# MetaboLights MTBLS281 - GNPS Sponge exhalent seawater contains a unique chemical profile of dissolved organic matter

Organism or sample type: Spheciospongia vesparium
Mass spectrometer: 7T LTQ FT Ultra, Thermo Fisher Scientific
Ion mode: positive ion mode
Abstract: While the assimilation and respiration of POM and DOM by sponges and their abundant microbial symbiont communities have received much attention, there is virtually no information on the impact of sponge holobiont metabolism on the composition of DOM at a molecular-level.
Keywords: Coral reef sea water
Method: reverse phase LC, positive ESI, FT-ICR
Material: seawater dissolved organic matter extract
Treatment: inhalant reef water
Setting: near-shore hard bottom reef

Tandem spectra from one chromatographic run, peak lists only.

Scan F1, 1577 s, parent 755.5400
403.2781 9
572.6065 28
609.5574 6
695.2770 18
696.3041 100
713.9599 9
719.3716 7
727.0158 9
736.4360 10
737.2287 12

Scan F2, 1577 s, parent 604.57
459.4062 19
479.3394 19
517.1213 25
545.3701 20
560.9839 44
563.3201 18
572.6964 18
576.3243 27
586.2084 100
587.2064 64

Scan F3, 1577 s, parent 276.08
191.1408 13
216.1582 16
217.1524 14
230.2080 34
232.0825 20
234.0497 22
248.1172 22
257.0622 26
258.0553 100
259.2206 16

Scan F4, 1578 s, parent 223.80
164.1962 23
164.9899 21
177.1385 21
178.0315 16
181.9855 20
182.8404 52
196.1514 16
205.0979 100
206.0144 66
207.0894 26

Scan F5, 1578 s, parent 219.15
120.9161 7
163.0854 7
174.0564 9
176.9728 20
178.1093 9
189.2270 8
191.1550 19
201.0541 45
202.0111 14
203.0875 100

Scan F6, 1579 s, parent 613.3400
425.1101 23
487.3567 30
493.1405 27
495.2065 20
569.4314 21
570.4119 25
577.1357 32
586.6519 27
594.6740 25
595.2422 100

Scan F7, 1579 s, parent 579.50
203.1074 18
349.0967 15
434.4903 17
520.3207 23
521.1890 39
535.0564 24
536.3750 15
561.2300 100
562.2703 41
563.1681 25

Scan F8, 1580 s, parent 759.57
351.2515 62
443.3532 44
455.0276 65
482.1226 54
627.6382 56
639.4347 100
679.4645 36
716.1542 36
723.4264 83
759.5805 76

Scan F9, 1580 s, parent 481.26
423.3064 16
435.1039 24
436.3516 14
437.3525 34
438.1695 21
452.4255 13
462.3628 35
463.1511 98
463.9744 33
481.2634 100

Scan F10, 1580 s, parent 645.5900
534.8127 28
542.9417 20
566.3434 26
583.1102 51
584.9981 41
587.1610 20
599.2371 21
627.1998 100
627.8474 26
628.4749 19

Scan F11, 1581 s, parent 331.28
267.1847 3
271.1649 3
284.8246 3
286.2334 3
287.1531 10
288.1524 7
289.1503 5
302.9888 9
313.2824 100
314.2091 10

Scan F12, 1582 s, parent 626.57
373.2842 43
374.2053 100
391.1597 20
413.9146 22
481.5587 22
507.5368 30
582.1669 33
583.2869 36
608.3517 72
609.1798 88

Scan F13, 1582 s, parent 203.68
125.9067 73
159.9515 23
162.0815 35
162.9935 24
168.1155 28
175.0594 39
176.2067 24
185.1381 19
186.0441 100
188.1344 17

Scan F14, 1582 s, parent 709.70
302.2913 28
395.9944 30
404.0615 27
519.1284 56
619.3169 27
645.1020 32
650.5373 40
690.7669 54
691.4001 100
692.2148 75

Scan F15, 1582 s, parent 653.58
370.8565 30
461.0854 22
491.3893 21
521.3496 24
534.5954 22
595.1080 46
609.1776 40
610.5670 46
626.2587 20
635.1268 100

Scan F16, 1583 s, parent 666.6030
438.8556 27
531.8531 28
602.5316 30
603.4974 28
622.2557 28
623.1724 74
648.1451 100
649.0817 70
649.6990 38
666.6064 80

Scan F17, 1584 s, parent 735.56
335.1506 38
427.3810 35
547.3961 41
559.4465 45
613.2292 35
653.2225 38
691.3941 57
699.4688 41
717.2530 100
718.1391 35

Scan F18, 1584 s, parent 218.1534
125.8982 27
148.0181 23
168.0355 42
175.1528 22
176.0271 43
176.8877 32
190.1192 48
199.9953 100
201.1344 28
203.2075 24

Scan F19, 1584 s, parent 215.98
170.1256 21
173.1084 46
174.0775 68
175.0117 100
186.1502 24
187.0706 23
188.0572 53
197.1621 21
198.1759 92
200.9522 22

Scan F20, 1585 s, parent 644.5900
465.2891 22
527.8469 23
598.3425 51
600.4760 21
601.2996 52
608.1218 24
616.3344 27
617.1263 26
626.3275 100
627.2614 60

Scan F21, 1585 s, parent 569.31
453.2367 24
511.2568 40
523.2254 33
525.3477 60
533.1534 70
539.0511 25
541.4105 32
550.3574 54
551.0903 100
552.2159 48

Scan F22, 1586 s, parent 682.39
342.9326 12
562.3243 12
609.3360 11
610.1552 11
636.3900 18
638.2421 10
655.2555 17
663.3445 14
664.1382 100
665.0364 26

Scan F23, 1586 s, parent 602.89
413.2999 16
491.0576 17
515.3993 14
535.2637 14
558.2171 18
559.1268 29
572.3375 20
574.2109 20
584.4589 100
585.3019 44

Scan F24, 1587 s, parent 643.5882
247.0424 13
545.0012 14
563.3649 13
572.4451 14
599.0839 31
600.1399 19
607.0601 26
615.8961 16
625.2012 100
626.1475 24

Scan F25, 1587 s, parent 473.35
413.2313 100
427.0195 7
429.2647 7
430.1528 11
431.2882 95
432.2519 6
445.2685 10
454.1349 9
455.1781 65
456.2016 25

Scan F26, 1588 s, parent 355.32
295.1097 10
296.1861 13
312.2053 12
313.1414 100
314.1732 90
327.1396 15
331.0194 23
331.9685 25
337.0889 47
338.1223 31

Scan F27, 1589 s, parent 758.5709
348.7779 32
438.1467 41
512.1453 25
554.3468 29
596.1398 24
599.1694 25
612.0288 25
712.0898 45
739.9696 100
741.0045 100

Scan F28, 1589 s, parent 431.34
371.0386 6
373.2709 6
385.1939 3
387.1646 10
388.2014 4
394.6521 3
395.4389 3
403.0962 4
413.2332 100
414.0659 16

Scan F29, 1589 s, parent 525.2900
438.2358 12
479.3089 15
479.9230 14
481.3031 31
482.1891 12
492.5807 15
496.1173 15
497.0746 14
507.2476 100
508.1943 20

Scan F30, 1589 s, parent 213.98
158.0669 56
168.0942 29
171.9907 23
172.9610 100
185.0746 20
186.0289 30
195.0683 23
196.0246 59
196.9127 25
199.1740 28

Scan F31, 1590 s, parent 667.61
443.7086 14
450.3163 17
507.1161 20
547.4120 23
578.1588 16
621.2233 29
624.4442 28
649.1644 75
649.7464 31
650.2906 100

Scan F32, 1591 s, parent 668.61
401.7896 26
457.3835 31
569.0561 31
588.8107 41
611.2242 29
623.2432 28
625.2964 87
632.0934 43
650.2503 62
651.2899 100

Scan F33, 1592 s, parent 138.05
68.9167 1
82.0963 6
95.8877 100
96.9476 35
109.0398 3
110.0666 43
120.0097 22
120.9541 12
123.1606 26

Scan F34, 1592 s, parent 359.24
297.2055 10
299.0807 19
300.9756 10
313.1079 18
315.1751 30
317.1619 11
331.1337 13
341.1455 86
342.1599 49
359.2398 100

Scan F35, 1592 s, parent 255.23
195.0846 13
199.0651 9
212.1302 9
213.2119 14
219.2115 20
227.0947 16
228.2473 8
237.1653 100
238.2422 20
240.1783 9

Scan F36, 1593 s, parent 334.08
273.1493 12
274.0929 19
275.0693 11
288.1709 17
289.0772 22
290.1459 12
306.2436 22
315.1921 40
316.1582 100
317.1680 22

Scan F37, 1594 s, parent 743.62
407.7857 52
476.2856 73
624.4092 56
657.2777 89
684.6244 50
685.3023 47
699.5803 65
715.3193 100
725.4391 77
726.3324 63

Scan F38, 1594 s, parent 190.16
120.1178 32
120.9249 33
146.1888 25
147.9286 74
148.9909 68
160.9064 40
162.0951 100
172.0478 99
173.0446 66
174.9687 62

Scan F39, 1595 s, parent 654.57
394.1427 24
509.2914 25
572.4248 33
595.2559 75
597.2352 40
608.0336 28
611.1708 37
636.2064 100
636.7505 22
637.4047 51

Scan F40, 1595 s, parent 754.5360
417.8931 3
498.1826 3
548.9557 4
571.4330 20
642.1520 4
695.3938 100
710.0841 6
711.3790 3
718.0590 3
736.3231 9

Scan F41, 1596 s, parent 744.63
406.4328 32
419.2379 32
465.1041 44
538.0904 29
584.1315 32
675.9730 36
685.2789 35
709.1061 42
726.1970 100
727.4185 67

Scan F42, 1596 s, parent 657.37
358.4356 20
472.2354 23
597.0676 22
611.0675 25
620.9747 54
625.1525 31
627.3324 20
638.7501 100
639.5348 52
640.3311 49

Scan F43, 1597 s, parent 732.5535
305.2026 15
333.3105 19
369.2772 19
393.0504 15
476.3317 27
478.4285 21
517.1919 20
673.7118 18
678.4329 20
714.1036 100

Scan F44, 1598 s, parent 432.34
374.3297 8
387.3898 8
388.2464 12
389.3491 9
391.2246 46
397.1970 8
404.2995 10
408.8931 9
414.2013 100
415.1964 26

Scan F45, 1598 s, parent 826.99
524.3972 82
616.2598 55
665.1207 59
714.2212 81
727.3170 64
747.5863 48
763.0765 49
782.4504 47
790.7448 58
808.3592 100

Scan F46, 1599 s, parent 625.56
369.4188 23
373.1356 100
390.9412 33
551.5933 14
566.1633 12
569.2478 11
581.1865 26
589.1338 13
607.3774 48
608.0988 24

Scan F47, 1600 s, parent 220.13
162.0735 16
176.1630 18
177.1692 18
177.9632 44
179.1395 26
192.0775 38
202.0638 100
203.1126 87
203.9862 39
205.0890 19

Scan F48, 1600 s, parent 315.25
185.1385 13
212.2178 8
241.0172 100
259.0828 14
269.0753 7
269.9970 7
271.1593 7
287.1888 11
297.0642 41
298.1169 9

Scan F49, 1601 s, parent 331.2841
271.1042 2
272.0529 1
285.1862 3
286.0491 2
287.1522 2
299.2909 1
303.1241 4
312.6993 1
313.2362 100
314.0655 3

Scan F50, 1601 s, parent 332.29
204.1731 5
271.1950 5
272.9991 5
286.2563 7
287.0400 7
288.3038 14
289.1750 7
304.2522 7
314.2280 100
315.1703 19

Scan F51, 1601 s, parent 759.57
290.9860 22
455.1540 22
619.3908 17
639.1319 18
672.8018 19
701.4305 21
713.3104 23
723.1490 18
741.1459 100
742.0034 42

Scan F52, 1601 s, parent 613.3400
511.1825 5
525.1992 6
539.3075 6
553.4250 6
569.2979 15
570.4240 17
578.3035 6
595.0212 37
595.7037 22
613.3437 100

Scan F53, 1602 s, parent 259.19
200.0586 5
214.2388 4
215.0534 2
216.1047 2
217.1478 2
227.1007 2
230.0145 2
231.2128 3
241.0301 100
242.1048 9

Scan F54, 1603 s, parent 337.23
277.0064 18
278.2632 11
291.0242 18
292.1402 15
295.1647 12
301.1608 15
309.1679 15
310.1326 11
319.0865 100
320.0834 42

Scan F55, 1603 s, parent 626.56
351.3929 30
369.3055 27
373.2471 69
374.2087 36
507.5201 25
551.5443 59
552.4197 38
583.2247 62
608.0796 100
609.1525 68

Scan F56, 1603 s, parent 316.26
185.0345 9
186.0810 10
241.0706 28
242.1028 100
258.1125 1
259.0666 3
259.9987 11
272.1016 1
298.0772 8
299.1009 3

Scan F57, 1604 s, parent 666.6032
333.1340 27
424.0765 25
491.0569 29
539.5496 32
602.2943 27
622.4101 44
623.0779 40
635.5654 26
648.2549 100
649.3892 54

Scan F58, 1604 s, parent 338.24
278.1640 17
292.2050 18
293.1529 9
294.2360 15
295.2243 16
297.2000 8
310.1047 14
320.1347 100
321.1713 34
324.3258 9

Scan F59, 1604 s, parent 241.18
166.9580 4
185.0100 100
195.1972 5
196.1702 3
199.2071 6
203.0080 4
213.1031 7
223.0644 16
224.0168 5
225.9733 4

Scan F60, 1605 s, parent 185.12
81.0194 5
106.9834 2
121.0025 37
130.9774 6
138.9587 100
141.0485 2
148.9808 22
153.1182 2
157.0271 13
166.9933 21

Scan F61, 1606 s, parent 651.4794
337.2113 88
398.2755 26
455.2663 19
579.2856 22
583.2900 17
593.2761 19
607.4656 23
615.3658 20
632.5169 20
633.2949 100

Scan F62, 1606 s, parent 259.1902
200.2237 4
201.1409 3
202.1917 4
214.2357 5
215.1736 4
218.1126 6
232.1814 4
241.0868 8
242.0761 100
243.1714 4

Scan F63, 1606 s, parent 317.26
185.1235 6
186.0566 9
187.0546 12
241.1054 17
242.1297 42
243.1187 100
260.1271 6
261.0823 13
299.0524 25
300.2418 13

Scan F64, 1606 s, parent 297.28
237.1015 8
238.2455 14
239.1177 8
247.2529 36
252.1244 11
252.9873 9
265.1216 100
269.1027 17
279.0479 46
280.0181 19

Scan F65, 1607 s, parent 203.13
134.1733 3
157.0653 4
158.0432 3
160.1755 5
160.9368 6
162.1371 5
174.9946 16
185.0061 100
186.0201 9
188.1904 20

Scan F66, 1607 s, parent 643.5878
459.1819 36
483.2146 34
585.6823 51
599.3868 82
600.3104 56
611.0942 44
616.4284 42
624.7700 71
625.3812 100
626.3154 67

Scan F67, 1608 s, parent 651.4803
337.2272 62
354.0611 17
387.2982 21
397.2523 28
484.9292 20
589.2264 17
591.2123 15
609.0613 24
634.1168 100
635.0377 68

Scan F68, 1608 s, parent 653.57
323.0997 5
404.1319 5
496.1399 8
591.1683 9
596.1107 5
609.3063 5
621.3040 5
635.2830 41
636.2386 16
653.5710 100

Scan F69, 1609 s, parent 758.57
371.1102 25
411.1695 24
456.4942 26
595.3762 81
639.5067 26
640.4901 28
698.9984 48
719.4310 43
740.5463 100
741.5835 24

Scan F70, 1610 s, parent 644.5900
457.0812 21
587.5576 20
598.0197 18
599.4984 20
600.2563 23
600.7762 25
616.1990 22
626.0912 32
626.6302 20
627.3183 100

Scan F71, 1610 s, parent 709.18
395.4747 18
556.5547 19
649.4792 21
651.3627 25
663.3551 22
665.5079 24
672.4421 29
679.1091 16
690.4294 39
691.3896 100

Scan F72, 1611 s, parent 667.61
353.0775 17
587.2856 19
607.2888 19
609.3120 31
621.2513 20
623.3234 17
631.0261 35
639.2119 25
649.1568 100
650.3562 36

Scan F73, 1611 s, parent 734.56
374.0271 26
463.3214 24
543.8074 19
554.3810 20
558.1777 31
636.4140 18
642.3693 17
645.5317 17
716.3555 68
717.0655 100

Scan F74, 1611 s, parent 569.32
423.4026 17
437.2442 26
497.3066 13
523.2556 23
524.4182 23
525.2590 19
533.1972 35
550.2547 37
551.1412 100
552.1765 35

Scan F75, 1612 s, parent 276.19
174.1152 8
185.9454 11
230.1366 22
232.1778 23
233.1214 9
234.0978 13
240.2329 8
248.0359 17
258.0956 100
259.0031 20

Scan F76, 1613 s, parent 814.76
380.2622 47
449.1871 31
546.9760 29
754.2443 100
756.3132 60
771.2122 28
778.7793 55
795.6698 96
796.3525 79
797.0534 26

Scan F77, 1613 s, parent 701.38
448.2857 16
498.1540 17
584.2677 18
609.2209 20
643.4244 23
657.5522 28
665.3672 30
673.4989 22
683.3195 100
684.1926 26

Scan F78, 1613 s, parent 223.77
163.9324 19
165.0180 38
176.9746 19
177.9998 30
179.0973 18
182.1926 21
182.8676 60
205.0053 100
206.0264 89
207.0426 19

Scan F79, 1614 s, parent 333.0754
245.1607 12
271.1219 25
273.2359 13
274.1592 16
287.0668 38
288.1578 21
289.1924 21
305.1768 37
314.2664 42
315.1362 100

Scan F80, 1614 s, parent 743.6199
243.0215 16
359.0909 15
403.3329 23
406.1774 26
489.1039 13
502.9013 14
639.3536 15
699.2587 22
716.1826 14
725.2726 100

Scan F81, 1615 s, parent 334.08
274.0300 9
287.1750 9
288.0429 21
289.2390 11
290.1422 20
302.0193 9
306.1296 18
315.1152 24
316.0957 100
317.1414 17

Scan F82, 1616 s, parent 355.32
295.1330 10
296.1695 19
297.0272 8
313.2080 62
314.1858 100
327.1407 8
330.9862 16
332.0592 23
337.1781 37
338.1349 16

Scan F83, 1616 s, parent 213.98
153.0996 15
157.1314 18
157.9879 31
168.0365 19
172.0270 19
172.8618 100
185.0404 22
186.1226 21
195.1082 34
196.0188 59

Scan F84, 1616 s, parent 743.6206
318.2754 32
378.3871 37
423.3607 33
603.2426 32
685.4557 34
700.7801 57
701.5220 60
726.2602 100
727.0979 52
727.6033 37

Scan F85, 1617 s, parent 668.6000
328.1693 14
351.9670 14
484.0923 14
604.1923 14
607.5110 18
610.5163 16
624.5767 15
633.0903 18
650.2334 100
651.3204 74

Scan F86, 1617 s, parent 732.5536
398.9456 29
406.2089 30
476.4063 100
496.4602 34
544.7657 49
644.1061 38
697.3121 30
704.2181 45
713.9269 61
714.5240 97

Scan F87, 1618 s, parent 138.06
68.9618 4
82.9654 5
94.9347 11
96.0359 100
96.9984 41
100.0399 6
109.0102 15
109.9660 75
120.0334 39
121.0988 17

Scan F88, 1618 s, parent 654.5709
383.1584 61
491.3440 21
575.4066 33
611.1984 40
619.3665 20
625.6288 26
626.4053 29
627.3647 50
636.1210 100
637.1785 52

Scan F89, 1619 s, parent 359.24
300.0527 20
313.1542 36
314.1333 23
315.1405 22
316.2174 25
323.1667 23
331.1184 28
332.1730 20
341.1140 100
342.1614 77

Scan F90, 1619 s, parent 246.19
187.0568 17
188.1206 20
200.1360 19
202.1431 15
204.0259 37
215.0986 27
218.1308 31
228.0564 100
229.1061 36
231.1357 16

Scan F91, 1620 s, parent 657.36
421.1490 17
437.2086 19
529.2137 16
611.2698 17
612.3311 16
621.0968 28
630.3545 14
638.5776 17
639.3745 100
640.2917 49

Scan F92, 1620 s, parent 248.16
189.0807 15
202.1226 26
203.1753 16
204.0917 23
205.1458 19
206.0246 29
220.1769 26
230.0905 100
231.0700 33
233.1045 13

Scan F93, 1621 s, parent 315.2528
184.9988 16
241.0637 100
259.0674 11
297.0912 3

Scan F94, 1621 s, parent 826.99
409.3130 45
516.1855 49
521.1486 52
553.8729 74
573.2780 52
636.3671 65
714.5436 74
767.0483 47
808.1136 100
809.0192 60

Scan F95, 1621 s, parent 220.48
150.0467 18
164.1994 17
175.9975 20
177.0452 19
178.0659 23
179.0754 21
192.0629 18
202.1161 100
203.0205 86
204.1098 53

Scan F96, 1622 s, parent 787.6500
387.3770 19
438.3052 26
446.3228 20
450.4273 26
519.4944 28
538.1778 23
708.2252 17
729.5232 18
730.4485 21
769.5402 100

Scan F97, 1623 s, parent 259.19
200.1706 6
215.1750 4
216.1312 4
217.1076 5
218.1563 3
229.1585 5
231.1170 8
240.2259 3
241.1058 100
242.1463 11

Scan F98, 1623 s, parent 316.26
185.0682 9
186.0517 14
241.0797 27
242.1165 100
259.9726 15
270.0581 5
272.0004 6
288.0917 7
298.1074 34
299.0053 7

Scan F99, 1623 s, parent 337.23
278.1443 15
291.0759 31
292.1643 14
293.0984 19
295.2203 21
301.1008 18
309.3256 20
310.2306 14
319.1588 100
320.0211 41

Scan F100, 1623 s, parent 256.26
197.0328 22
210.0973 18
211.0403 19
211.9063 19
213.9803 33
214.9108 23
228.1041 51
229.0520 39
238.0899 100
239.1340 51
